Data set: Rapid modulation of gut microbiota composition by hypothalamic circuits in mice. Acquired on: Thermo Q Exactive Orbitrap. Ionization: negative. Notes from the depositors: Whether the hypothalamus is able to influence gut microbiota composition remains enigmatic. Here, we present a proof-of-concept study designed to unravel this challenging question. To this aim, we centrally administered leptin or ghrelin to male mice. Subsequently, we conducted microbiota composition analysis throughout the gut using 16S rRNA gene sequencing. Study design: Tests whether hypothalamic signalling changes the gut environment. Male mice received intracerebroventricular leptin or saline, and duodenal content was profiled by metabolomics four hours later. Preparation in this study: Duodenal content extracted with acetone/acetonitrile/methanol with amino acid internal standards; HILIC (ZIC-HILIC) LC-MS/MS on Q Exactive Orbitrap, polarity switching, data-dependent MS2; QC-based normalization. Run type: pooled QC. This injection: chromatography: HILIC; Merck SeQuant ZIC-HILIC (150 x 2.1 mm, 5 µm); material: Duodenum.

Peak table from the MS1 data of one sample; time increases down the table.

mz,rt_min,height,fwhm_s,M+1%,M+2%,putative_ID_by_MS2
172.024,12.00,2.2e6,10,-,-,
61.988,12.00,1.7e6,13,-,-,
189.089,12.00,1.6e6,13,-,-,
199.034,12.00,1.3e6,10,-,-,
131.047,12.05,1.7e7,13,4,-,
104.036,12.05,8.7e6,13,-,-,
80.975,12.05,1.2e6,16,-,-,
231.018,12.11,1.5e7,13,-,-,
132.031,12.11,1.4e7,16,4,1,
171.007,12.11,4.1e6,16,3,3,
213.008,12.11,2.7e6,13,-,-,
149.047,12.11,1.5e6,13,-,-,
137.042,12.11,1.1e6,16,-,-,
219.099,12.22,1.5e6,13,-,-,
359.169,12.27,1.2e6,10,-,-,
261.028,12.38,9.4e5,13,-,-,
175.073,12.49,2.1e6,20,4,-,
174.089,12.60,1.1e7,13,6,-,
61.988,12.60,3.6e6,16,-,-,
131.084,12.60,2.3e6,13,-,-,
237.084,12.60,1.1e6,13,-,-,
89.025,12.65,3.2e6,26,-,-,
91.004,12.71,1.9e8,26,2,-,
214.049,12.76,3.6e7,13,5,1,
91.004,12.87,1.9e8,29,2,-,
133.016,12.87,2.9e7,58,4,1,
261.028,12.87,3.1e6,13,-,-,
231.932,12.87,2.0e6,62,-,-,
549.166,12.87,1.0e6,13,20,-,
96.970,12.92,2.9e6,22,-,-,
195.052,12.92,1.9e6,84,7,-,C6H11O7-
273.038,12.92,1.0e6,13,-,-,C7H14O9P-
245.984,12.92,9.7e5,68,-,-,
61.988,12.98,4.8e6,39,-,-,
205.084,12.98,1.4e6,23,8,-,
89.025,13.08,3.2e6,42,-,-,
61.988,13.25,4.9e6,23,-,-,
91.004,13.46,2.0e8,23,2,-,
302.101,13.46,7.0e7,13,10,2,
242.080,13.46,7.1e6,13,7,-,C7H17NO6P-
559.204,13.46,4.0e6,13,20,-,
386.033,13.52,9.9e5,16,12,11,
89.025,13.68,5.2e6,16,-,-,
207.052,13.73,1.4e7,10,8,-,C7H11O7-
111.021,13.73,6.9e6,10,-,-,
161.047,13.73,6.3e6,10,-,-,
209.067,13.73,6.2e6,10,-,-,
163.026,13.73,4.3e6,10,-,-,
130.089,13.73,2.8e6,10,-,-,
399.275,13.73,2.8e6,10,-,-,
80.975,13.73,2.8e6,10,-,-,
225.062,13.73,2.6e6,13,-,-,
219.015,13.73,2.5e6,10,-,-,
165.041,13.73,2.1e6,10,-,-,
195.052,13.73,2.0e6,45,6,-,C6H11O7-
193.036,13.73,1.8e6,13,-,-,
231.932,13.73,1.6e6,58,-,-,
197.067,13.73,1.2e6,16,-,-,
151.062,13.73,9.8e5,10,-,-,
135.033,13.78,7.5e6,64,-,-,
61.988,13.78,5.2e6,16,-,-,
118.052,13.78,4.3e6,19,-,-,
112.053,13.78,4.2e6,32,-,-,
148.045,13.78,3.2e6,16,6,-,
164.073,13.78,3.1e6,16,-,-,
151.027,13.78,1.2e6,119,-,-,
191.068,13.94,2.7e6,13,-,-,
232.094,13.94,1.1e6,13,-,-,
61.988,14.00,6.1e6,26,-,-,
146.967,14.10,1.7e6,45,-,-,
80.975,14.10,1.7e6,19,-,-,
61.988,14.37,5.9e6,13,-,-,
168.044,14.59,3.7e6,19,4,-,
228.065,14.64,2.5e7,19,6,1,
91.004,14.69,2.0e8,96,2,-,
80.975,14.69,1.3e6,22,-,-,
61.988,14.91,4.2e6,25,-,-,
96.961,15.07,5.7e6,16,-,-,
194.928,15.07,2.0e6,10,-,-,
231.932,15.07,1.7e6,48,4,3,
91.004,15.17,2.0e8,22,-,-,
61.988,15.39,6.1e6,16,-,-,
91.007,15.49,1.6e6,45,-,-,
91.004,15.55,2.0e8,45,-,-,
61.988,15.71,6.1e6,10,-,-,
61.988,15.82,6.3e6,29,-,-,
146.967,15.98,3.5e6,48,-,-,
61.988,16.09,6.3e6,16,-,-,
91.004,16.14,2.0e8,22,2,1,
61.988,16.14,6.3e6,38,-,-,
154.063,16.19,2.1e7,13,6,-,
163.075,16.19,5.1e6,13,-,-,
217.058,16.19,2.6e6,13,6,-,
309.132,16.19,1.3e6,13,17,-,
91.004,16.46,2.0e8,10,-,-,
173.105,16.51,1.0e7,13,6,-,
89.025,16.57,3.8e6,367,-,-,
93.009,16.62,2.0e6,22,-,-,
80.975,16.67,9.8e5,235,-,-,
91.004,16.89,1.9e8,13,-,-,
